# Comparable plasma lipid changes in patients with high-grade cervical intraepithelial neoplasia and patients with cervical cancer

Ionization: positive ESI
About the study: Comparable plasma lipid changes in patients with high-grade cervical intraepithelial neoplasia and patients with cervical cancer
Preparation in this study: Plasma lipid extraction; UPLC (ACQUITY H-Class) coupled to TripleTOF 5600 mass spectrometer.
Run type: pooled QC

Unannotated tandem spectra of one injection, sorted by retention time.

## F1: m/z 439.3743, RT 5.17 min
  439.3714 : 999
  439.3802 : 782
  430.8277 : 674
  430.8336 : 434
  430.8453 : 434
  422.3650 : 326
  133.0879 : 217
  422.3185 : 217

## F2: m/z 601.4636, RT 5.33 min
  601.4647 : 999
  592.9296 : 233
  203.0073 : 75

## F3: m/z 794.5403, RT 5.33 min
  794.5419 : 999
  794.5499 : 848
  412.2633 : 76

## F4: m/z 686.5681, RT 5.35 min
  686.5641 : 999
  686.5715 : 592
  391.2908 : 88
  640.5311 : 88

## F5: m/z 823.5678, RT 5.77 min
  823.5681 : 999
  805.5473 : 266
  805.5353 : 201
  582.1618 : 65

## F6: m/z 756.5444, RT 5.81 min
  756.5449 : 999
  756.5372 : 729
  696.8400 : 88
  132.1330 : 44
  623.9173 : 44
  651.4599 : 44
  652.8129 : 44
  668.8372 : 44
  668.9067 : 44

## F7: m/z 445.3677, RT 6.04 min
  445.3661 : 999
  445.3721 : 731
  59.0634 : 544
  289.2798 : 178
  307.2986 : 178
  341.0183 : 178
  417.3689 : 178

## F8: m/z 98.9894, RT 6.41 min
  98.9867 : 999
  54.9924 : 964
  54.9882 : 717
  54.9976 : 365
  58.0696 : 365
  58.0739 : 365
  96.9951 : 247
  53.0474 : 118

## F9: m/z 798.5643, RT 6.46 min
  798.5685 : 999
  798.5565 : 946
  780.5367 : 267
  780.5446 : 223
  780.5565 : 223
  780.5209 : 180
  780.5643 : 136
  796.0750 : 88
  60.0817 : 44

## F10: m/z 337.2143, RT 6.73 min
  337.2191 : 999
  59.0677 : 633
  59.0611 : 474
  60.0753 : 51
  60.0829 : 51
  60.9424 : 51
  84.0785 : 51
  118.9767 : 51
  125.1404 : 51
  137.1461 : 51

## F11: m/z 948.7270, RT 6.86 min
  948.7173 : 999
  948.7303 : 581
  926.4633 : 107
  904.9154 : 102
  177.1237 : 51
  826.7548 : 51
  826.9336 : 51
  844.8333 : 51
  858.1500 : 51
  859.0029 : 51

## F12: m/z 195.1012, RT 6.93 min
  89.0590 : 999
  107.0679 : 327
  116.9648 : 327
  133.0831 : 327
  153.0759 : 327
  195.0999 : 327
  87.0425 : 164
  88.1175 : 164
  151.0930 : 164
  153.0602 : 164

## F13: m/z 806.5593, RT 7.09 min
  806.5602 : 999
  806.5522 : 710
  184.0709 : 46
  718.5152 : 46
  718.9167 : 46
  744.2720 : 46
  744.8195 : 46
  746.8220 : 46
  748.5065 : 46

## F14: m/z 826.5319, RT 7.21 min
  826.5363 : 999
  826.5282 : 560
  808.5794 : 134
  804.5467 : 82
  808.6075 : 82
  808.5673 : 53

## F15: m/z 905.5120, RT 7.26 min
  905.5170 : 999
  905.5297 : 695
  905.5042 : 667
  905.4744 : 518
  905.4957 : 422
  905.5467 : 418
  905.4872 : 377
  905.5382 : 377
  905.6700 : 372
  905.6913 : 372

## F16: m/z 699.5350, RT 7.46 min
  699.5377 : 999
  699.5266 : 951
  699.5452 : 744
  675.5320 : 293
  675.5394 : 293
  640.4489 : 96
  675.5137 : 96
  59.0621 : 48

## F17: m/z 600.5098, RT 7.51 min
  600.5023 : 999
  600.5127 : 664
  313.2764 : 45
  583.5101 : 45
  60.0655 : 22
  95.0542 : 22
  327.2429 : 22
  415.2583 : 22
  539.9357 : 22

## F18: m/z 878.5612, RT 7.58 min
  878.5546 : 999
  878.5714 : 628
  601.5062 : 401
  601.4958 : 310
  601.5166 : 310
  861.5263 : 310
  861.5512 : 310
  600.4879 : 266
  861.5180 : 266
  861.5388 : 266

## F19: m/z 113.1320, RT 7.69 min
  69.0371 : 999
  69.0418 : 999
  84.0684 : 500
  84.9959 : 500
  85.0297 : 500
  85.0662 : 500

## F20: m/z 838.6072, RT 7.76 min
  838.6115 : 999
  838.6033 : 952
  780.5424 : 687
  780.5503 : 687
  780.5740 : 442
  780.5266 : 324
  780.5818 : 280

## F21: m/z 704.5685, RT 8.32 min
  704.5633 : 999
  704.5708 : 554
  184.0729 : 109
  174.9979 : 54
  672.7236 : 54

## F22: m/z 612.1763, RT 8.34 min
  612.1851 : 999
  612.1711 : 693
  612.1781 : 523
  357.0716 : 85
  216.1478 : 42

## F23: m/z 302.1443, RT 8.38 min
  302.1440 : 999
  59.0679 : 39
  88.1151 : 39
  285.2472 : 39

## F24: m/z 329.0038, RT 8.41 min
  329.0068 : 999
  328.9991 : 639
  174.9942 : 360
  251.0013 : 239
  252.9953 : 239
  252.9998 : 239
  174.9980 : 200
  176.9885 : 200
  252.9908 : 200
  98.9855 : 161

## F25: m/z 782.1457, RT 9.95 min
  184.0673 : 999
  775.6078 : 999
  776.5801 : 999
  424.7414 : 500
  642.4606 : 500

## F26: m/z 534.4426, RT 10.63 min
  517.4045 : 999
  534.4440 : 753
  517.3948 : 733
  517.4141 : 727
  517.4237 : 628
  534.4505 : 589
  517.3884 : 464
  517.4333 : 295
  331.2116 : 263
  517.4398 : 227

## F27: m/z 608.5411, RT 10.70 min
  608.5414 : 999
  573.4757 : 544
  573.4858 : 544
  591.5003 : 544
  311.2547 : 455
  337.2745 : 455
  573.4960 : 455
  311.2622 : 366
  573.5095 : 276

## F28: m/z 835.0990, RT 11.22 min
  810.5884 : 999
  810.5964 : 999
  810.6085 : 934
  810.6327 : 333
  835.0997 : 268
  810.5643 : 202
  835.0875 : 202

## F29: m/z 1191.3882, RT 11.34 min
  1191.3861 : 999
  1191.3715 : 894
  1191.4008 : 765
  808.5714 : 250
  809.5881 : 205
  786.6017 : 183
  808.5834 : 158
  809.5560 : 136
  809.5721 : 136
  787.6205 : 114

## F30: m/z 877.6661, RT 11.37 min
  877.6545 : 999
  877.6671 : 992
  819.5958 : 910
  819.6039 : 526
  819.6160 : 377
  818.5889 : 229
  819.5797 : 229
  819.6443 : 229

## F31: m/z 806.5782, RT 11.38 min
  806.5683 : 999
  806.5884 : 752
  806.5764 : 730
  787.6090 : 353
  787.6011 : 335
  787.5932 : 299
  787.5813 : 188
  787.6169 : 186
  748.5877 : 166
  748.5761 : 128

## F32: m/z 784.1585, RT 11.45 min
  768.5378 : 999
  166.0651 : 322
  184.0712 : 322

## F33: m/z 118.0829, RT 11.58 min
  118.0863 : 999
  118.0833 : 468
  86.0963 : 263
  86.1002 : 263
  86.0923 : 163
  86.1055 : 163
  101.1182 : 131
  58.0688 : 64
  59.0722 : 64
  59.0809 : 64

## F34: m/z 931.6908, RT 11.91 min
  931.7009 : 999
  873.6626 : 885
  931.6879 : 828
  873.6542 : 771
  873.6417 : 628
  873.6793 : 457
  873.6208 : 343
  873.6334 : 343

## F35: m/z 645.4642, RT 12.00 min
  645.4655 : 999
  645.4799 : 853
  645.4511 : 658
  645.4942 : 609
  645.4440 : 439
  645.9609 : 292
  645.4332 : 244
  645.5050 : 244
  645.4045 : 195
  645.2142 : 146

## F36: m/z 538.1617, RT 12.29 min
  538.1543 : 999
  538.1674 : 865
  283.0485 : 171
  505.0955 : 130
  521.1294 : 130
  281.0506 : 84

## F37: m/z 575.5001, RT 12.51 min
  575.4977 : 999
  575.5045 : 500
  59.0689 : 81
  59.0580 : 41
  466.3884 : 41
  488.2198 : 41
  488.3134 : 41
  493.2056 : 41
  513.1845 : 41
  513.8857 : 41

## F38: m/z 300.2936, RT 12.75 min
  283.1700 : 999
  283.1795 : 685
  283.1890 : 366
  283.1581 : 263
  89.0631 : 160
  133.0833 : 160
  177.1087 : 160
  300.2949 : 160
  133.0931 : 103
  292.8520 : 51

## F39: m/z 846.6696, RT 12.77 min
  846.6624 : 999
  788.6038 : 921
  846.6747 : 819
  788.6157 : 800
  788.5959 : 674
  788.6276 : 554

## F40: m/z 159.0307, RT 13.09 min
  98.9758 : 999
  98.9786 : 773
  98.9730 : 453
  159.0292 : 315
  54.9864 : 138

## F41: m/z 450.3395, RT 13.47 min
  450.3409 : 999
  59.0623 : 306
  59.0677 : 153
  60.0644 : 60
  433.3420 : 60
  59.9517 : 30
  88.1162 : 30
  132.1411 : 30
  150.0338 : 30
  252.1617 : 30

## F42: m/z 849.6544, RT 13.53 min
  849.6544 : 999
  849.6420 : 919
  184.0651 : 33

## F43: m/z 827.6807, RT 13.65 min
  827.6812 : 999
  827.6690 : 745
  827.6893 : 714
  809.6675 : 89

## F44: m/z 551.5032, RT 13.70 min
  551.4972 : 999
  551.6266 : 700
  551.5038 : 548
  551.4905 : 401
  551.5105 : 401
  551.6366 : 401
  551.4839 : 348
  551.5204 : 299
  551.3578 : 201
  551.6166 : 201

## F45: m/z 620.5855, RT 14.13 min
  620.5869 : 999
  602.5961 : 941
  602.5753 : 892
  620.5764 : 500
  262.2520 : 247
  602.5615 : 199
  602.6238 : 199
  584.5795 : 97
  602.5441 : 97

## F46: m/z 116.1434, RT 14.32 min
  116.1429 : 999
  74.0983 : 99
  72.0823 : 7

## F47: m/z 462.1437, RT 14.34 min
  462.1470 : 999
  445.1213 : 721
  445.1064 : 718
  445.1154 : 683
  445.1005 : 576
  429.0998 : 395
  445.1362 : 395
  429.0851 : 354
  341.0155 : 284
  429.0763 : 108

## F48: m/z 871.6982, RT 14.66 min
  871.6965 : 999
  871.7090 : 750
  868.9747 : 41

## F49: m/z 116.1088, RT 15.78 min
  74.0983 : 999
  72.0847 : 47

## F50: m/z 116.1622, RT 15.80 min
  74.0981 : 999
  72.0834 : 56

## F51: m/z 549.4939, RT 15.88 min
  549.4893 : 999
  549.4958 : 835
  489.2379 : 426

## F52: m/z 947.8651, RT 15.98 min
  947.8690 : 999
  947.8820 : 871
  947.8472 : 763
  947.8907 : 661
  947.9125 : 449
  947.9255 : 206
  947.8342 : 170
  947.7559 : 167
  947.8081 : 167
  947.8212 : 167

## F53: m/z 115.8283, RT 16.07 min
  74.0983 : 999
  72.0847 : 43

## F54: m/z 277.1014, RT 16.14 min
  277.0975 : 999
  218.9947 : 312
  59.0625 : 61

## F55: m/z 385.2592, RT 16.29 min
  385.2560 : 999
  385.2615 : 500
  59.0603 : 445
  303.1421 : 109

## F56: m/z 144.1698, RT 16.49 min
  144.1719 : 999
  144.1685 : 909
  102.0907 : 495
  60.0457 : 414
  102.0936 : 414
  59.0601 : 333
  60.0534 : 162
  125.9527 : 162

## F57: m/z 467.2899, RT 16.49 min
  467.2859 : 999
  409.2404 : 187
  450.1139 : 140

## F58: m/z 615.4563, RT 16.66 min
  615.4550 : 999
  606.9286 : 81

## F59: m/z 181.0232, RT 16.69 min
  139.9970 : 999
  122.9705 : 348
  122.9674 : 299
  138.9825 : 152
  163.9903 : 152

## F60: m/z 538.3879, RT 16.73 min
  538.3917 : 999
  521.1114 : 206
  505.0968 : 156

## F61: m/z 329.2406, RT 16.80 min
  329.2446 : 999
  174.9883 : 643
  252.9948 : 426
  252.9993 : 426
  176.9920 : 356
  98.9868 : 286
  251.0076 : 216
  312.2644 : 140

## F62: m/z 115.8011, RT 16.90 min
  74.0981 : 999
  72.0845 : 46

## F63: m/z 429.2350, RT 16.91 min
  429.2320 : 999
  59.0677 : 167
  59.0612 : 108

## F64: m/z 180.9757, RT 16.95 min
  139.9954 : 999
  122.9705 : 663
  139.9987 : 663
  180.9768 : 663
  122.9674 : 430
  122.9736 : 430
  122.9799 : 430
  163.9939 : 383
  180.9729 : 383
  139.9720 : 243

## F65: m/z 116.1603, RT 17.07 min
  74.0982 : 999
  72.0810 : 45

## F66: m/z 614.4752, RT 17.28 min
  614.4836 : 999
  614.4695 : 366
  570.8589 : 89
  579.5132 : 89
  579.5472 : 89
  597.4694 : 89

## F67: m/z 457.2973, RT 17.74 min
  457.2970 : 999
  59.0602 : 217
  440.2728 : 217
  59.0646 : 163
  374.9919 : 109

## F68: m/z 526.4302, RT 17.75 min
  526.4229 : 999
  526.4359 : 943
  468.2906 : 444
  468.2968 : 444
  468.3059 : 444
  467.2914 : 259
  468.2784 : 259
  468.2662 : 185
  509.4012 : 185

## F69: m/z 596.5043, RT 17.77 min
  596.5042 : 999
  318.1243 : 241
  579.4942 : 241
  538.3652 : 172
  538.9095 : 121

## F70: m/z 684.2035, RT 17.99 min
  684.1971 : 999
  684.2082 : 610
  429.0936 : 108
  73.0487 : 54
  500.7671 : 54
  527.1262 : 54
  547.7641 : 54
  559.7933 : 54
  560.3618 : 54
  560.7264 : 54

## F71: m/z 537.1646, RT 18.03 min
  537.1651 : 999
  281.0554 : 146
  504.1181 : 146
  504.1118 : 110
  520.1334 : 110
  281.0459 : 71
  282.0416 : 71
  504.0959 : 71
  535.5192 : 36

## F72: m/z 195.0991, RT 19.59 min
  89.0592 : 999
  133.0833 : 645
  150.9266 : 645
  153.0761 : 645
  177.1125 : 645
  89.0538 : 322
  135.0514 : 322
  135.0924 : 322
  136.0499 : 322

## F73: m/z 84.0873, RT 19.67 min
  84.0810 : 999
  84.0836 : 802
  84.0888 : 162
  84.0435 : 81
